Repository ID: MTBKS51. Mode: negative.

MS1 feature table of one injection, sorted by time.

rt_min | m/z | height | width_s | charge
17.99 | 380.799 | 1.7e1 | 6 | -
17.99 | 455.754 | 1.4e1 | 4 | -
18.00 | 492.725 | 2.7e1 | 3 | -
18.00 | 346.797 | 1.9e1 | 6 | -
18.01 | 644.630 | 2.3e1 | 5 | -
18.01 | 103.953 | 1.1e1 | 5 | -
18.01 | 631.634 | 8.1e0 | 5 | -
18.02 | 566.719 | 2.8e1 | 4 | -
18.02 | 677.629 | 2.4e1 | 4 | -
18.02 | 290.804 | 2.3e1 | 12 | -
18.02 | 190.878 | 2.1e1 | 7 | -
18.02 | 219.878 | 1.7e1 | 9 | -
18.02 | 191.932 | 1.7e1 | 6 | -
18.02 | 135.902 | 1.6e1 | 4 | -
18.02 | 634.652 | 1.6e1 | 5 | -
18.02 | 775.578 | 1.4e1 | 4 | -
18.03 | 613.700 | 2.5e1 | 5 | -
18.03 | 675.632 | 1.4e1 | 5 | -
18.03 | 216.886 | 1.2e1 | 4 | -
18.04 | 657.630 | 1.2e1 | 6 | -
18.04 | 478.730 | 1.1e1 | 5 | -
18.05 | 101.942 | 2.0e1 | 9 | -
18.05 | 515.706 | 1.9e1 | 3 | -
18.05 | 504.730 | 1.7e1 | 7 | -
18.05 | 712.594 | 1.5e1 | 3 | -
18.05 | 178.979 | 7.1e0 | 5 | -
18.05 | 512.723 | 2.2e1 | 4 | -
18.05 | 599.713 | 2.0e1 | 7 | -
18.05 | 756.577 | 1.5e1 | 6 | -
18.05 | 146.887 | 1.4e1 | 4 | -
18.06 | 129.882 | 2.5e1 | 3 | -
18.06 | 436.730 | 1.8e1 | 6 | -
18.07 | 654.639 | 2.8e1 | 7 | -
18.07 | 336.801 | 2.3e1 | 4 | -
18.07 | 535.717 | 2.3e1 | 4 | -
18.07 | 130.893 | 1.6e1 | 7 | -
18.07 | 792.545 | 1.2e1 | 5 | -
18.08 | 379.785 | 2.9e1 | 5 | -
18.08 | 354.767 | 1.0e1 | 4 | -
18.09 | 629.621 | 1.5e1 | 5 | -
18.09 | 206.978 | 1.0e1 | 4 | -
18.09 | 144.944 | 1.0e1 | 6 | -
18.09 | 338.864 | 9.1e0 | 5 | -
18.10 | 671.648 | 2.2e1 | 4 | -
18.10 | 183.020 | 1.9e1 | 11 | -
18.10 | 171.875 | 1.3e1 | 8 | -
18.10 | 129.887 | 1.3e1 | 6 | -
18.12 | 480.731 | 1.8e1 | 5 | -
18.12 | 350.847 | 1.7e1 | 5 | -
18.12 | 105.936 | 1.0e1 | 13 | -
18.13 | 117.936 | 1.3e1 | 4 | -
18.13 | 652.646 | 1.3e1 | 4 | -
18.13 | 104.925 | 5.1e0 | 7 | -
18.14 | 568.691 | 2.3e1 | 5 | -
18.14 | 566.737 | 1.4e1 | 2 | -
18.14 | 320.806 | 1.0e1 | 4 | -
18.14 | 454.791 | 7.8e0 | 5 | -
18.15 | 534.729 | 6.4e0 | 4 | -
18.16 | 568.718 | 1.2e1 | 5 | -
18.16 | 162.940 | 1.2e1 | 4 | -
18.16 | 115.917 | 1.0e1 | 4 | -
18.16 | 216.877 | 6.1e0 | 4 | -
18.16 | 447.735 | 6.1e0 | 5 | -
18.17 | 685.620 | 7.6e0 | 5 | -
18.17 | 132.875 | 6.1e0 | 5 | -
18.18 | 465.728 | 5.1e0 | 4 | -
18.20 | 459.753 | 1.2e1 | 4 | -
18.20 | 162.981 | 9.9e0 | 4 | -
18.20 | 118.941 | 6.1e0 | 6 | -
18.20 | 254.830 | 5.1e0 | 6 | -
18.21 | 178.981 | 7.1e0 | 4 | -
18.21 | 442.727 | 4.1e0 | 4 | -
18.21 | 264.858 | 1.0e1 | 4 | -
18.21 | 607.666 | 6.1e0 | 3 | -
18.21 | 164.897 | 5.1e0 | 9 | -
18.22 | 699.670 | 8.1e0 | 4 | -
18.23 | 642.636 | 1.1e1 | 4 | -
18.23 | 611.717 | 8.1e0 | 3 | -
18.23 | 757.614 | 5.1e0 | 5 | -
18.24 | 136.907 | 1.2e1 | 5 | -
18.24 | 208.837 | 6.3e0 | 5 | -
18.25 | 145.930 | 2.3e1 | 2 | -
18.25 | 336.804 | 1.6e1 | 7 | -
18.25 | 626.678 | 4.1e0 | 3 | -
18.26 | 174.879 | 2.7e1 | 13 | -
18.26 | 455.772 | 8.1e0 | 6 | -
18.26 | 646.628 | 7.1e0 | 5 | -
18.26 | 334.800 | 2.2e1 | 4 | -
18.26 | 206.975 | 1.3e1 | 5 | -
18.26 | 162.984 | 1.2e1 | 6 | -
18.27 | 178.979 | 7.1e0 | 3 | -
18.28 | 352.854 | 2.1e1 | 5 | -
18.28 | 183.016 | 1.7e1 | 7 | -
18.28 | 100.955 | 1.0e1 | 5 | -
18.29 | 290.797 | 1.1e1 | 6 | -
18.29 | 425.781 | 6.1e0 | 4 | -
18.29 | 148.900 | 4.1e0 | 5 | -
18.29 | 259.861 | 4.1e0 | 5 | -
18.30 | 307.861 | 3.4e1 | 4 | -
18.30 | 453.783 | 1.8e1 | 10 | -
18.31 | 308.872 | 6.1e0 | 4 | -
18.31 | 512.761 | 6.1e0 | 5 | -
18.31 | 207.929 | 5.8e0 | 5 | -
18.32 | 219.871 | 1.4e1 | 7 | -
18.32 | 129.882 | 8.6e0 | 3 | -
18.32 | 128.929 | 6.1e0 | 3 | -
18.32 | 143.899 | 4.1e0 | 5 | -
18.33 | 145.933 | 1.9e1 | 4 | -
18.34 | 570.713 | 2.2e1 | 4 | -
18.34 | 347.803 | 1.2e1 | 3 | -
18.34 | 362.801 | 5.1e0 | 4 | -
18.35 | 130.887 | 8.7e0 | 5 | -
18.36 | 217.862 | 3.6e1 | 10 | -
18.36 | 182.898 | 4.1e0 | 4 | -
18.37 | 307.856 | 3.3e1 | 4 | -
18.37 | 116.929 | 1.5e1 | 8 | -
18.37 | 379.788 | 1.2e1 | 3 | -
18.37 | 171.881 | 6.1e0 | 4 | -
18.37 | 571.730 | 4.1e0 | 6 | -
18.37 | 188.892 | 3.0e0 | 3 | -
18.38 | 103.924 | 2.0e1 | 3 | -
18.39 | 105.937 | 5.1e0 | 2 | -
18.39 | 611.707 | 4.1e0 | 4 | -
18.39 | 458.738 | 4.1e0 | 4 | -
18.40 | 217.865 | 3.4e1 | 4 | -
18.40 | 101.943 | 6.1e0 | 2 | -
18.40 | 369.746 | 4.1e0 | 4 | -
18.41 | 183.017 | 1.8e1 | 8 | -
18.41 | 294.832 | 1.0e1 | 4 | -
18.42 | 178.980 | 1.1e1 | 8 | -
18.43 | 105.935 | 1.3e1 | 6 | -
18.43 | 650.659 | 3.0e0 | 4 | -
18.43 | 151.923 | 3.0e0 | 4 | -
18.43 | 817.590 | 4.1e0 | 3 | -
18.44 | 101.939 | 6.1e0 | 2 | -
18.44 | 362.763 | 4.1e0 | 4 | -
18.44 | 138.013 | 4.1e0 | 5 | -
18.44 | 599.734 | 3.0e0 | 5 | -
18.44 | 317.818 | 2.0e0 | 4 | -
18.45 | 117.945 | 2.0e0 | 4 | -
18.46 | 103.921 | 1.9e1 | 9 | -
18.46 | 115.921 | 6.1e0 | 5 | -
18.46 | 191.930 | 4.9e0 | 6 | -
18.46 | 192.896 | 3.0e0 | 5 | -
18.46 | 196.882 | 3.0e0 | 5 | -
18.46 | 685.572 | 3.0e0 | 3 | -
18.46 | 490.745 | 2.0e0 | 5 | -
18.47 | 165.919 | 4.1e0 | 4 | -
18.48 | 510.769 | 4.1e0 | 6 | -
18.48 | 196.888 | 2.0e0 | 5 | -
18.49 | 156.898 | 8.1e0 | 3 | -
18.49 | 509.729 | 3.0e0 | 4 | -
18.50 | 379.781 | 9.1e0 | 5 | -
18.50 | 132.867 | 6.1e0 | 5 | -
18.50 | 416.790 | 5.1e0 | 4 | -
18.51 | 116.931 | 1.6e1 | 5 | -
18.51 | 160.892 | 1.1e1 | 14 | -
18.51 | 641.634 | 2.0e0 | 4 | -
18.51 | 162.943 | 2.0e0 | 4 | -
18.52 | 504.747 | 4.6e0 | 5 | -
18.53 | 164.900 | 1.1e1 | 5 | -
18.53 | 129.881 | 1.0e1 | 4 | -
18.53 | 440.815 | 3.0e0 | 4 | -
18.53 | 212.833 | 3.0e0 | 3 | -
18.53 | 495.749 | 2.0e0 | 7 | -
18.54 | 263.873 | 3.0e1 | 5 | -
18.54 | 206.975 | 2.4e1 | 15 | -
18.54 | 103.951 | 3.0e0 | 5 | -
18.54 | 570.713 | 1.4e1 | 7 | -
18.54 | 455.777 | 6.7e0 | 3 | -
18.54 | 207.924 | 4.1e0 | 3 | -
18.55 | 308.866 | 3.0e0 | 5 | -
18.56 | 118.946 | 6.1e0 | 4 | -
18.56 | 148.903 | 5.1e0 | 4 | -
18.56 | 582.681 | 4.1e0 | 3 | -
18.57 | 172.892 | 3.0e0 | 5 | -
18.58 | 229.021 | 8.1e0 | 5 | -
18.58 | 177.866 | 4.1e0 | 4 | -
18.58 | 689.611 | 3.0e0 | 4 | -
18.59 | 190.934 | 3.3e1 | 6 | -
18.59 | 162.899 | 1.7e1 | 10 | -
18.59 | 174.872 | 1.5e1 | 7 | -
18.59 | 151.922 | 4.1e0 | 5 | -
18.59 | 294.821 | 7.3e0 | 3 | -
18.59 | 611.140 | 2.0e0 | 5 | -
18.60 | 160.896 | 1.2e1 | 4 | -
18.60 | 138.016 | 6.1e0 | 4 | -
18.60 | 101.941 | 6.0e0 | 3 | -
18.61 | 262.859 | 2.2e1 | 6 | -
18.61 | 100.936 | 8.1e0 | 5 | -
18.61 | 176.855 | 4.1e0 | 4 | -
18.61 | 689.611 | 3.0e0 | 4 | -
18.62 | 217.863 | 2.6e1 | 8 | -
18.62 | 218.867 | 1.7e1 | 7 | -
18.62 | 159.900 | 1.0e1 | 7 | -
18.62 | 176.860 | 4.1e0 | 6 | -
18.62 | 182.891 | 3.0e0 | 5 | -
18.63 | 147.889 | 5.1e0 | 7 | -
18.64 | 173.873 | 2.6e1 | 11 | -
18.64 | 391.806 | 5.1e0 | 3 | -
